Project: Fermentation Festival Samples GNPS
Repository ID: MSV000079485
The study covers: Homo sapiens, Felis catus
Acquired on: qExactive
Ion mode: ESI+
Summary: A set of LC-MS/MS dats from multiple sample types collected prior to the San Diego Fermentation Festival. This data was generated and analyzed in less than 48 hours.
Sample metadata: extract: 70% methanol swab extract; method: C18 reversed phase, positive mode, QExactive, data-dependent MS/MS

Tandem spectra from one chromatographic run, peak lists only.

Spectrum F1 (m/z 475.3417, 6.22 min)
mz = [135.117, 109.101, 121.101, 275.272, 137.060, 107.086, 163.148, 123.117, 149.132, 411.322, 177.164, 111.117, 271.169, 153.054]
height = [100, 84, 78, 68, 67, 58, 56, 53, 51, 45, 42, 40, 33, 33]

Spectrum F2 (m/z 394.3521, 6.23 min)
mz = [133.086, 195.123, 151.096, 177.112, 107.071]
height = [100, 61, 18, 17, 12]

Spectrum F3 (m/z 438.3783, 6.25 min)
mz = [133.086, 239.148, 177.112, 151.097, 195.123]
height = [100, 26, 14, 7, 5]

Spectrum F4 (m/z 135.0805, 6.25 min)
mz = [107.049, 135.080, 107.086]
height = [100, 77, 23]

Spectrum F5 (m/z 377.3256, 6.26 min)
mz = [133.086, 195.122, 151.096, 107.071, 177.111]
height = [100, 28, 15, 11, 11]

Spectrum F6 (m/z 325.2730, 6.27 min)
mz = [109.101, 325.271, 123.117, 307.262, 121.101, 137.132, 135.117, 149.132, 289.252, 133.101, 107.086, 147.117, 119.085, 187.148]
height = [100, 71, 67, 39, 28, 23, 21, 15, 15, 15, 15, 13, 12, 10]

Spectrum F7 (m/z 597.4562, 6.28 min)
mz = [133.086, 177.112, 117.091]
height = [100, 12, 12]

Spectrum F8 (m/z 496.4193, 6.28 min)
mz = [133.086, 177.112, 103.039, 283.174, 195.122, 239.149]
height = [100, 22, 11, 10, 6, 5]

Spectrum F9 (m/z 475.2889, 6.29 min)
mz = [187.023, 169.013, 141.018, 159.029, 215.018, 123.008, 225.075, 243.086]
height = [100, 66, 52, 51, 20, 12, 6, 5]

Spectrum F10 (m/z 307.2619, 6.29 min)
mz = [109.101, 123.117, 135.117, 121.101, 307.262, 107.086, 153.127, 137.132, 149.132, 119.086, 133.101, 107.071, 289.252, 105.070]
height = [100, 67, 42, 42, 38, 28, 26, 24, 21, 16, 16, 14, 13, 13]

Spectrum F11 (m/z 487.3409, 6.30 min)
mz = [469.331, 423.325]
height = [100, 32]

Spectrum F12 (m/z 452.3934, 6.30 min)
mz = [133.086, 239.148, 177.112, 103.039, 151.096, 195.122, 103.076]
height = [100, 27, 16, 13, 9, 7, 4]

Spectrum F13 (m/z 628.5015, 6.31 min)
mz = [133.086, 177.112, 395.367, 261.109, 117.091, 103.039, 409.124, 131.070]
height = [100, 21, 10, 9, 8, 6, 5, 4]

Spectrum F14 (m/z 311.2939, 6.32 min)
mz = [135.117, 149.132, 121.101, 107.086, 109.101, 139.112, 163.148, 125.096, 111.117, 275.273, 177.164, 111.081, 123.117, 153.127]
height = [100, 97, 93, 88, 67, 50, 49, 48, 45, 42, 38, 34, 34, 33]

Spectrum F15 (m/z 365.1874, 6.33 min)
mz = [301.145, 319.156, 281.120, 299.130, 283.134, 279.104, 337.166, 151.096]
height = [100, 83, 29, 26, 13, 8, 7, 6]

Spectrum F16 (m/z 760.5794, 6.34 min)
mz = [133.086, 177.112, 117.091, 227.127]
height = [100, 21, 14, 7]

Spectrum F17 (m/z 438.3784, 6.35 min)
mz = [133.086, 239.149, 177.112, 195.123, 151.097]
height = [100, 24, 15, 7, 7]

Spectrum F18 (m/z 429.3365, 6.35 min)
mz = [135.117, 109.101, 121.101, 107.086, 149.132, 137.059, 163.148, 123.117, 275.273, 177.164, 133.101, 111.117, 159.117, 411.315]
height = [100, 88, 73, 60, 58, 55, 52, 48, 37, 36, 33, 32, 31, 30]

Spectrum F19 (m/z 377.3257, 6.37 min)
mz = [133.086, 195.123, 151.097, 107.070, 177.112, 157.101, 159.117, 109.101, 149.133, 107.086]
height = [100, 32, 18, 11, 11, 9, 6, 4, 4, 4]

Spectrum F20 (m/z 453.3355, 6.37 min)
mz = [205.158, 453.336, 233.153, 229.158, 435.325, 247.169, 215.143, 163.112, 133.086, 175.111, 187.148, 189.163, 249.185, 207.175]
height = [100, 91, 78, 64, 61, 19, 16, 14, 13, 10, 6, 5, 5, 5]

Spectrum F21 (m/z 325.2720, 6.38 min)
mz = [325.270, 245.226, 211.169, 109.101, 121.101, 107.086, 123.117, 135.117, 307.263, 279.269, 167.143, 149.132, 133.101, 271.240]
height = [100, 37, 26, 22, 17, 13, 13, 13, 12, 10, 10, 9, 9, 8]

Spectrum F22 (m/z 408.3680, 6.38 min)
mz = [133.086, 195.123, 177.112, 151.097, 107.071, 163.096, 391.342]
height = [100, 70, 19, 14, 11, 4, 4]

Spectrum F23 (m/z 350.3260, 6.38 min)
mz = [151.096, 133.086, 107.070]
height = [100, 44, 11]

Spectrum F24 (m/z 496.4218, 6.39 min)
mz = [133.086, 153.091, 177.112, 415.357, 283.175, 443.353, 195.122, 117.091, 239.148]
height = [100, 32, 22, 14, 8, 6, 5, 4, 4]

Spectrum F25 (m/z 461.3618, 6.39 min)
mz = [153.091, 415.357, 443.352, 179.106, 275.273, 109.065, 135.117, 109.101, 163.148, 107.086]
height = [100, 15, 15, 7, 7, 6, 6, 4, 4, 4]

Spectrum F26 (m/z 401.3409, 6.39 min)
mz = [383.330, 365.320, 401.344, 109.101, 159.117, 107.086, 161.132, 105.070, 175.112, 273.258, 121.101, 119.086, 147.116, 133.101]
height = [100, 95, 42, 31, 23, 21, 18, 17, 16, 16, 15, 14, 14, 14]

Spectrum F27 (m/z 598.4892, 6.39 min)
mz = [133.086, 103.039, 177.112, 117.091]
height = [100, 34, 19, 9]

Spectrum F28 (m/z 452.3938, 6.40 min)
mz = [133.086, 239.148, 177.112, 151.096, 195.123]
height = [100, 19, 14, 7, 7]

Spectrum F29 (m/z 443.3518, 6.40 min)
mz = [443.351, 407.331, 425.343, 285.185, 133.101, 343.299, 109.101, 389.320, 379.338, 147.117, 183.117, 201.127, 173.096, 135.117]
height = [100, 13, 12, 6, 4, 4, 4, 4, 3, 3, 3, 3, 3, 3]

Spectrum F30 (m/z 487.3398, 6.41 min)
mz = [469.331, 423.327, 163.148, 441.338, 121.101, 451.323, 107.086, 123.117, 109.101, 149.133, 191.180, 133.101, 137.133, 219.175]
height = [100, 35, 32, 16, 16, 16, 15, 14, 9, 8, 8, 8, 7, 7]

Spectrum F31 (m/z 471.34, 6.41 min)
mz = [453.336, 425.341, 383.330, 435.325]
height = [100, 20, 18, 5]

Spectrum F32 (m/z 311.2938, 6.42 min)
mz = [107.086, 135.117, 149.132, 121.101, 109.101, 163.148, 125.096, 209.117, 177.163, 139.111, 111.117, 153.127, 111.081, 275.272]
height = [100, 79, 74, 69, 59, 42, 42, 41, 35, 35, 34, 32, 30, 29]

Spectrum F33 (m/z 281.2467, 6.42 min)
mz = [253.252, 109.101, 123.117, 133.101, 245.226, 147.117, 111.117, 107.086, 121.101, 119.086, 137.132]
height = [100, 22, 11, 10, 8, 7, 7, 6, 6, 6, 4]

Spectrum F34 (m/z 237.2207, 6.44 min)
mz = [219.210, 237.221, 135.117, 121.101, 149.132, 107.086, 109.101, 163.148, 123.117, 137.132, 111.117, 177.164, 111.081, 125.096]
height = [100, 98, 62, 61, 57, 56, 38, 31, 30, 20, 16, 14, 11, 8]

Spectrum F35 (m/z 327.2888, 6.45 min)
mz = [109.101, 123.117, 111.117, 127.075, 121.102, 137.132, 135.117, 291.268, 133.101, 107.086, 273.258, 149.132, 109.065, 147.116]
height = [100, 52, 36, 24, 21, 19, 19, 15, 13, 13, 12, 11, 7, 7]

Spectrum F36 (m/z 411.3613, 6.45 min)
mz = [411.361, 393.351, 157.101, 159.117, 253.195, 109.101, 211.148, 145.101, 135.117, 175.111, 121.101, 199.148, 147.117, 133.101]
height = [100, 38, 15, 10, 8, 7, 7, 6, 6, 5, 5, 5, 5, 5]

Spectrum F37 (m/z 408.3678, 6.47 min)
mz = [133.086, 195.122, 177.112, 151.096, 107.071]
height = [100, 68, 18, 15, 14]

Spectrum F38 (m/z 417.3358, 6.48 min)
mz = [399.324, 381.313, 109.101, 135.117, 261.257, 163.148, 121.101, 191.107, 353.320, 123.117, 149.132, 363.303, 133.101, 175.111]
height = [100, 79, 69, 68, 60, 52, 51, 47, 43, 34, 31, 30, 29, 29]

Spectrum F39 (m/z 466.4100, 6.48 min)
mz = [133.086, 239.149, 177.112, 195.122, 413.305, 103.039, 151.096, 403.321]
height = [100, 30, 19, 9, 9, 9, 8, 4]

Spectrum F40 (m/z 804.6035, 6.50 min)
mz = [133.086, 117.091, 177.112, 131.070]
height = [100, 20, 20, 5]

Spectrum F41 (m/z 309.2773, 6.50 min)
mz = [109.101, 121.101, 111.117, 123.117, 135.117, 133.101, 107.086, 161.132, 137.132, 147.117, 119.086, 149.132, 113.096, 273.257]
height = [100, 43, 42, 36, 31, 31, 28, 25, 24, 21, 21, 17, 16, 15]

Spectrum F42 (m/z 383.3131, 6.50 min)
mz = [383.315, 365.305, 121.101, 109.102, 135.117, 347.297, 107.086, 119.086, 133.102, 125.096, 161.133, 123.117, 175.149, 200.173]
height = [100, 15, 11, 7, 6, 6, 5, 5, 5, 5, 5, 5, 3, 3]

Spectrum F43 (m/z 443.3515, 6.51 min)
mz = [443.349, 239.179, 379.335, 199.148, 197.132, 185.132, 145.101, 183.117, 425.342, 213.163, 225.163, 159.117, 211.148, 157.101]
height = [100, 74, 60, 53, 44, 40, 36, 34, 32, 32, 31, 30, 29, 28]

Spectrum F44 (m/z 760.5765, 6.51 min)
mz = [133.086, 177.112, 117.091, 184.073, 111.117, 131.070]
height = [100, 19, 16, 11, 9, 7]

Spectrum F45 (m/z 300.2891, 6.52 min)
mz = [111.117, 121.101, 135.117, 109.101, 282.279, 149.132, 114.091, 300.289, 100.076, 111.081, 247.242, 128.107, 107.086, 125.096]
height = [100, 54, 52, 47, 43, 40, 38, 37, 37, 35, 28, 26, 25, 25]

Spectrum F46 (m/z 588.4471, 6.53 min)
mz = [133.086, 165.091, 121.065, 333.279, 289.252, 177.113, 147.080, 209.117, 149.096, 135.080, 109.102, 227.127, 191.107]
height = [100, 56, 54, 44, 42, 17, 17, 15, 10, 5, 5, 4, 4]

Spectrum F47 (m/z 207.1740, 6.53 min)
mz = [111.081, 207.174, 189.164, 115.964, 123.081, 119.086, 133.101, 109.101, 147.117, 161.132]
height = [100, 45, 22, 21, 18, 13, 6, 6, 5, 4]

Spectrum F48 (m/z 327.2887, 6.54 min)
mz = [109.101, 111.117, 141.127, 123.117, 135.117, 273.257, 161.133, 121.101, 175.148, 133.101, 147.117, 107.086, 291.269, 137.132]
height = [100, 82, 77, 62, 58, 56, 54, 51, 48, 44, 44, 40, 32, 29]

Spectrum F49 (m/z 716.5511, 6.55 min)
mz = [133.086, 177.112, 117.091, 527.341, 189.111, 227.127]
height = [100, 19, 16, 11, 10, 6]

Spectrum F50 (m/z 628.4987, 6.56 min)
mz = [133.086, 177.112, 117.091, 111.117, 131.070]
height = [100, 20, 12, 6, 5]

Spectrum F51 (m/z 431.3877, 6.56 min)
mz = [395.369, 147.117, 159.117, 255.210, 161.132, 107.086, 145.101, 133.101, 109.101, 135.117, 413.378, 121.101, 241.194, 413.338]
height = [100, 71, 51, 48, 47, 44, 40, 38, 38, 36, 35, 34, 33, 29]

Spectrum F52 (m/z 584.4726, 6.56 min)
mz = [133.086, 177.112, 117.091, 111.117]
height = [100, 20, 11, 4]

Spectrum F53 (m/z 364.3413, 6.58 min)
mz = [151.096, 133.086, 103.075, 234.989, 107.070]
height = [100, 28, 13, 9, 7]

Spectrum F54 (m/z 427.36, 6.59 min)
mz = [381.314, 340.275, 339.268, 409.308, 243.174, 311.237, 109.101, 175.112, 325.252, 289.179]
height = [100, 42, 16, 13, 9, 6, 5, 5, 5, 4]

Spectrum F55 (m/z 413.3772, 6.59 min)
mz = [395.367, 159.117, 133.101, 147.117, 105.070, 213.164, 161.132, 173.132, 145.101, 109.101, 201.164, 187.148, 255.210, 413.376]
height = [100, 83, 40, 38, 31, 31, 30, 30, 29, 28, 22, 22, 22, 21]

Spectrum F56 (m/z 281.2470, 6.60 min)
mz = [109.101, 133.101, 119.086, 123.117, 121.101, 161.132, 147.117, 107.086, 111.117, 245.225, 135.117, 175.148, 137.096, 105.070]
height = [100, 84, 62, 57, 50, 49, 47, 47, 39, 38, 37, 34, 33, 32]

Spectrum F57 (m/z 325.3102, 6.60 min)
mz = [135.117, 121.101, 149.132, 109.101, 107.086, 163.148, 111.117, 139.112, 123.117, 289.289, 125.096, 111.081, 177.163, 153.127]
height = [100, 80, 69, 67, 60, 41, 39, 38, 36, 33, 32, 31, 30, 30]

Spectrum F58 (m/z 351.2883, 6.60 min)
mz = [333.278, 133.101, 109.101, 193.122, 175.148, 161.132, 123.117, 147.117, 305.283, 189.163, 121.101, 221.153, 119.086, 135.117]
height = [100, 22, 20, 19, 19, 17, 14, 14, 13, 12, 11, 10, 10, 9]

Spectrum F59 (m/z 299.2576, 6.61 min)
mz = [109.101, 133.101, 147.117, 119.086, 123.117, 161.132, 111.117, 245.226, 107.086, 137.096, 121.101, 175.148, 105.070, 149.133]
height = [100, 85, 71, 62, 52, 48, 48, 44, 43, 42, 41, 35, 34, 34]

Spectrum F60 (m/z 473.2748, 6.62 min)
mz = [113.023, 203.018, 159.029, 185.008, 231.013, 169.086, 157.013, 259.080, 213.003, 139.003, 455.355, 217.158, 437.339, 194.993]
height = [100, 32, 29, 28, 24, 23, 12, 10, 10, 7, 7, 6, 6, 6]

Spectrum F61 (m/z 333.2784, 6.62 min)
mz = [133.101, 161.132, 333.279, 147.117, 109.101, 175.148, 123.117, 107.086, 189.164, 119.085, 105.070, 121.101, 111.117, 193.122]
height = [100, 80, 73, 62, 61, 58, 41, 40, 36, 35, 33, 32, 26, 26]

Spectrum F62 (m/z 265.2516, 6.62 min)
mz = [265.252, 247.242, 121.101, 135.117, 109.101, 149.132, 107.086, 123.117, 163.148, 111.117, 177.163, 111.081, 137.132, 191.179]
height = [100, 83, 69, 64, 57, 40, 35, 34, 29, 27, 15, 14, 12, 12]

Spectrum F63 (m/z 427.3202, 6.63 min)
mz = [381.314, 427.315, 340.275, 339.267, 409.307, 243.174, 311.238, 325.252, 109.101, 353.283, 121.101, 107.086]
height = [100, 75, 38, 18, 18, 10, 6, 5, 5, 4, 4, 4]

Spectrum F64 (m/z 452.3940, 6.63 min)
mz = [133.086, 177.112, 239.149, 151.096, 103.076, 195.122]
height = [100, 14, 13, 8, 6, 6]

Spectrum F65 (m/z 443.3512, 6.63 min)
mz = [443.348, 425.341, 407.331, 285.185, 133.101, 173.096, 191.107, 109.101, 135.117, 175.112, 107.086, 121.101, 271.169, 147.117]
height = [100, 78, 52, 48, 44, 35, 35, 35, 31, 30, 28, 26, 26, 25]

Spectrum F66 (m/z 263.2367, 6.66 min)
mz = [245.226, 263.237, 109.101, 133.101, 121.101, 123.117, 149.132, 147.116, 161.133, 175.148, 119.086, 135.117, 107.086, 163.148]
height = [100, 98, 62, 41, 38, 36, 31, 31, 29, 27, 24, 22, 20, 18]

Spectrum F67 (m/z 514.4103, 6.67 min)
mz = [158.081, 140.070, 496.398, 176.092, 514.412, 141.054, 128.071, 478.389, 183.102, 123.044, 112.076, 473.355]
height = [100, 74, 37, 36, 20, 15, 10, 8, 7, 7, 5, 4]

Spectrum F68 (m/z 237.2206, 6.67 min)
mz = [219.210, 237.221, 135.117, 121.101, 149.132, 109.101, 123.117, 163.148, 107.086, 137.133, 111.117, 111.080, 177.164, 125.096]
height = [100, 80, 67, 62, 52, 40, 39, 35, 30, 20, 16, 15, 11, 6]

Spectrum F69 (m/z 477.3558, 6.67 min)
mz = [413.342, 441.334, 395.331, 431.351, 459.345, 109.102, 423.325, 123.117, 119.086, 107.086, 161.132, 367.337, 147.117, 135.117]
height = [100, 52, 36, 36, 34, 24, 24, 23, 22, 21, 21, 12, 11, 11]

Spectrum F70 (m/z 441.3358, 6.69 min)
mz = [423.324, 441.333, 340.275, 341.283, 285.184, 109.101, 327.267, 121.101, 405.312, 135.117, 123.117, 133.101, 339.267, 191.179]
height = [100, 62, 41, 40, 8, 7, 7, 6, 6, 6, 5, 5, 4, 4]

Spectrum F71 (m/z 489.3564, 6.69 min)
mz = [471.346, 411.325, 383.330, 339.267, 341.283, 453.337, 393.313, 489.353, 435.327, 109.101]
height = [100, 56, 18, 16, 9, 8, 7, 6, 6, 4]

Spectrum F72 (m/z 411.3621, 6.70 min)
mz = [411.366, 393.353, 369.315, 175.112, 159.117, 157.101, 109.101, 145.101, 147.117, 107.086, 135.117, 121.101, 133.101, 173.132]
height = [100, 84, 47, 46, 43, 39, 35, 30, 28, 26, 26, 25, 24, 24]

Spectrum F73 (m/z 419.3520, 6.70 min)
mz = [291.268, 143.070, 109.101, 147.117, 133.101, 107.086, 135.117, 121.101, 159.116, 201.164, 123.117, 173.132, 161.133, 163.148]
height = [100, 31, 19, 17, 17, 16, 16, 16, 13, 13, 12, 12, 12, 11]

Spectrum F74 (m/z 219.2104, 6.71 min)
mz = [219.208, 121.101, 135.117, 149.132, 163.148, 107.086, 203.143, 159.117, 177.164, 119.085, 141.000, 177.127, 201.165, 106.060]
height = [100, 59, 51, 51, 29, 17, 14, 13, 11, 10, 10, 9, 8, 7]

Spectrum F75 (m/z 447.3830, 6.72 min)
mz = [393.351, 411.363, 159.117, 157.101, 109.101, 147.117, 135.117, 173.132, 253.194, 107.086, 145.101, 133.101, 123.117, 121.101]
height = [100, 60, 38, 33, 30, 27, 22, 22, 21, 21, 20, 19, 19, 19]

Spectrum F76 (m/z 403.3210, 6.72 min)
mz = [135.117, 275.273, 121.101, 107.086, 163.148, 149.132, 177.163, 109.102, 191.179, 207.138, 123.117, 385.305, 205.195, 137.132]
height = [100, 66, 45, 33, 32, 28, 25, 16, 12, 11, 10, 10, 8, 7]

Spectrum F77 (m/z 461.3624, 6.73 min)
mz = [443.352, 425.343, 397.347, 109.101, 123.117, 135.117, 121.101, 133.101, 379.336, 145.101, 111.117, 119.085, 415.356, 161.132]
height = [100, 76, 74, 68, 60, 56, 53, 53, 52, 51, 49, 40, 39, 37]

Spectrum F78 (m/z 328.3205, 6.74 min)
mz = [311.294, 310.310, 109.101, 328.320, 123.117, 111.117]
height = [100, 38, 19, 17, 10, 5]

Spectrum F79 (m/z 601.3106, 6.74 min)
mz = [315.096, 601.310, 499.242, 259.034, 527.237, 471.175, 545.248, 179.068, 443.180, 501.258, 177.029, 425.169, 427.185, 213.028]
height = [100, 64, 60, 41, 31, 21, 21, 20, 15, 9, 5, 5, 5, 4]

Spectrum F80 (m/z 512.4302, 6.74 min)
mz = [138.091, 471.344, 156.102, 494.422, 126.091, 512.432, 174.112, 139.075, 121.065, 156.869, 120.080, 110.097, 111.045]
height = [100, 92, 58, 48, 29, 25, 20, 18, 8, 5, 5, 5, 4]

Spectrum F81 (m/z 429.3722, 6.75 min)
mz = [411.363, 393.351, 175.112, 109.101, 147.117, 159.117, 133.101, 107.086, 145.101, 253.195, 157.101, 121.101, 161.132, 135.117]
height = [100, 60, 38, 33, 31, 29, 26, 24, 23, 23, 23, 23, 23, 22]

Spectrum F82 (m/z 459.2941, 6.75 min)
mz = [199.023, 127.039, 217.034, 171.029, 153.018]
height = [100, 24, 18, 11, 9]

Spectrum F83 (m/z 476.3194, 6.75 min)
mz = [199.023, 217.034, 127.039, 171.029, 476.326, 153.018]
height = [100, 26, 16, 8, 7, 6]

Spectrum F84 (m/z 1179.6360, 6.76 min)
mz = [601.310, 315.096, 527.237, 499.242, 545.248, 259.034, 471.175, 443.179, 501.257]
height = [100, 44, 28, 28, 18, 14, 14, 6, 5]

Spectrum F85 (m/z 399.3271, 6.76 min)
mz = [109.101, 135.117, 121.101, 147.117, 381.313, 107.086, 161.132, 149.132, 133.101, 203.179, 123.117, 189.163, 217.194, 207.137]
height = [100, 97, 81, 78, 62, 57, 55, 50, 49, 45, 43, 41, 38, 37]

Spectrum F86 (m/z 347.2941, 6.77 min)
mz = [189.164, 147.117, 203.179, 161.132, 301.289, 109.101, 121.101, 133.101, 135.117, 107.086, 119.086, 123.117, 165.127, 105.070]
height = [100, 91, 85, 78, 67, 67, 61, 59, 57, 55, 38, 37, 35, 32]

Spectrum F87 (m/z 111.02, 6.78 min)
mz = [102.956]
height = [100]

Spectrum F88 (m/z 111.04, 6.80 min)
mz = [102.957]
height = [100]

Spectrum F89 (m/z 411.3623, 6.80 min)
mz = [411.366, 393.352, 201.163, 109.101, 159.116, 135.117, 157.101, 121.101, 133.101, 107.086, 161.132, 147.117, 123.117, 145.101]
height = [100, 76, 46, 43, 38, 38, 37, 31, 31, 28, 25, 24, 22, 21]

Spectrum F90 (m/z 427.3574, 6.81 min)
mz = [427.362, 409.349, 109.101, 315.232, 191.106, 145.101, 391.335, 297.221, 159.117, 111.081, 121.101, 107.086, 161.132, 137.096]
height = [100, 57, 38, 31, 29, 27, 26, 25, 25, 24, 23, 20, 19, 18]

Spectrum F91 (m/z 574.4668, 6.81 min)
mz = [154.086, 172.097, 538.446, 137.060, 556.458, 190.107, 142.086, 155.070, 136.076, 109.102, 520.436, 111.081]
height = [100, 64, 55, 45, 39, 35, 30, 20, 19, 6, 6, 4]
